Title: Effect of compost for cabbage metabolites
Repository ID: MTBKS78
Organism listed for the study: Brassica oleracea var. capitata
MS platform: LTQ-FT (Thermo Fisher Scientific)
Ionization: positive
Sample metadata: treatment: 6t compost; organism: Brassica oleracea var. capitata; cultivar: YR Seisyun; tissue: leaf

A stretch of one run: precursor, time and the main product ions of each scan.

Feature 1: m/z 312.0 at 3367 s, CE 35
Dominant (above 60% of base peak): 284.1 | Major (25-60%): 246.0,248.1,269.9 | Minor (5-25%): 204.0,206.1,211.1,247.1,283.4 | Trace (below 5%): 177.1,179.0,180.1,182.2,209.2,210.2,243.9,249.2

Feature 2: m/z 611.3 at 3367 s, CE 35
Dominant (above 60% of base peak): 398.3,449.2 | Major (25-60%): 397.3,448.2,578.3 | Minor (5-25%): 195.1,196.1,236.2,366.3,368.3,369.2,399.4,436.2,437.2,450.2,579.3 | Trace (below 5%): 365.3,593.2

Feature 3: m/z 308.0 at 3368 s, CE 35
Dominant (above 60% of base peak): 244.0,280.0 | Major (25-60%): 202.0,265.9 | Minor (5-25%): 175.0,208.2,209.1,245.1 | Trace (below 5%): 180.2,216.1,223.0,238.0

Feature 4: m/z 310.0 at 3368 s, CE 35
Dominant (above 60% of base peak): 282.0 | Major (25-60%): 244.1,246.1,267.9 | Minor (5-25%): 202.0,204.0,209.2,245.2,247.1 | Trace (below 5%): 177.1,180.2,208.1,210.2,211.2,225.1,240.1,281.1

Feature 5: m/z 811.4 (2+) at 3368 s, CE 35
Dominant (above 60% of base peak): 736.7 | Major (25-60%): 680.1,737.5 | Minor (5-25%): 666.1,681.0,722.6,787.8,788.4,789.1,793.7,1066.5,1164.5,1165.6,1222.6 | Trace (below 5%): 723.4,727.7,1065.4,1221.6

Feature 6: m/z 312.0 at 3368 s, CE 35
Dominant (above 60% of base peak): 284.0 | Major (25-60%): 246.0,248.0,269.9 | Minor (5-25%): 177.0,204.0,206.1,210.1,211.1,245.0,247.1,283.0 | Trace (below 5%): 179.0,208.1,209.1,242.1,249.1,269.1

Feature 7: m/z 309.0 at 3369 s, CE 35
Dominant (above 60% of base peak): 245.1,281.0 | Major (25-60%): 244.1,267.0,280.1 | Minor (5-25%): 175.0,202.1,203.0,209.1,210.1,246.2,265.9 | Trace (below 5%): 176.1,181.1,208.1

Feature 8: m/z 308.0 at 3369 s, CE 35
Dominant (above 60% of base peak): 244.1,280.0 | Major (25-60%): 202.1,265.9 | Minor (5-25%): 175.1,208.1,209.2,245.1 | Trace (below 5%): 180.2,223.1,238.0

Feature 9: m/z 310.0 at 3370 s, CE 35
Dominant (above 60% of base peak): 282.0 | Major (25-60%): 244.1,246.0,268.0 | Minor (5-25%): 202.1,204.1,209.1,245.2,247.1 | Trace (below 5%): 175.1,176.9,208.2,210.0,211.1,225.0,240.1

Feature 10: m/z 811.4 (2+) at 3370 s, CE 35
Dominant (above 60% of base peak): 736.6 | Major (25-60%): 680.5 | Minor (5-25%): 666.1,679.8,722.6,728.1,737.4,787.8,788.5,793.1,794.0,1065.5,1164.5,1165.6,1221.6,1222.5 | Trace (below 5%): 723.6,801.7

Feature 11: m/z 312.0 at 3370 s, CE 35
Dominant (above 60% of base peak): 284.0 | Major (25-60%): 246.0,248.1,270.0 | Minor (5-25%): 204.1,206.1,211.0,247.1 | Trace (below 5%): 177.0,179.2,208.1,209.0,210.1,227.1,242.1,245.2,249.0,283.0

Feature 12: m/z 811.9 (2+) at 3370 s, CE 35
Dominant (above 60% of base peak): 736.8 | Major (25-60%): 680.3,737.5,788.6 | Minor (5-25%): 666.2,667.1,680.9,722.9,723.6,728.2,793.7,802.3,1066.5,1164.6,1165.6,1166.5,1222.6 | Trace (below 5%): 1223.5
